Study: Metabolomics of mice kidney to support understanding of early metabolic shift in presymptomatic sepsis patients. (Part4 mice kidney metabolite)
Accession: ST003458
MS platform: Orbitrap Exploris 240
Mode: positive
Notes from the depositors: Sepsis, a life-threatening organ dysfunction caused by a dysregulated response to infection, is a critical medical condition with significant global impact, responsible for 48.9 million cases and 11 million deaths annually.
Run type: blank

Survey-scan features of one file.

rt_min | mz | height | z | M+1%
9.54 | 280.225 | 4.2e5 | - | -
9.54 | 528.411 | 2.3e5 | - | -
9.54 | 361.222 | 2.0e5 | - | -
9.54 | 150.027 | 8.9e4 | - | -
9.55 | 484.384 | 2.6e5 | - | -
9.55 | 264.253 | 1.8e5 | - | -
9.55 | 434.277 | 1.2e5 | - | -
9.55 | 513.322 | 1.1e5 | - | -
9.55 | 557.349 | 8.0e4 | - | -
9.57 | 440.359 | 2.5e5 | - | -
9.57 | 408.253 | 1.9e5 | - | -
9.58 | 308.280 | 3.8e5 | - | -
9.58 | 396.332 | 2.7e5 | - | -
9.58 | 352.306 | 2.5e5 | - | -
9.58 | 335.279 | 2.3e5 | - | -
9.58 | 297.242 | 1.4e5 | - | -
9.58 | 279.232 | 1.4e5 | - | -
9.58 | 579.928 | 1.0e5 | - | -
9.58 | 619.528 | 9.3e4 | - | -
9.59 | 936.569 | 4.6e5 | 1 | 63
9.59 | 115.039 | 1.4e5 | - | -
9.60 | 724.452 | 4.3e5 | 1 | 41
9.60 | 644.495 | 2.6e5 | - | -
9.60 | 271.227 | 2.0e5 | - | -
9.60 | 469.294 | 1.1e5 | - | -
9.60 | 258.215 | 8.2e4 | - | -
9.61 | 341.172 | 2.4e5 | - | -
9.61 | 298.274 | 1.5e5 | - | -
9.61 | 579.427 | 1.3e5 | - | -
9.61 | 280.263 | 1.1e5 | - | -
9.61 | 215.093 | 1.0e5 | - | -
9.61 | 188.128 | 8.5e4 | - | -
9.62 | 433.275 | 3.7e5 | 2 | 72
9.62 | 746.667 | 2.3e5 | - | -
9.63 | 768.478 | 1.7e5 | - | -
9.63 | 452.280 | 1.7e5 | - | -
9.63 | 744.453 | 1.0e5 | - | -
9.63 | 195.138 | 1.0e5 | - | -
9.63 | 151.112 | 9.1e4 | - | -
9.63 | 372.893 | 8.5e4 | - | -
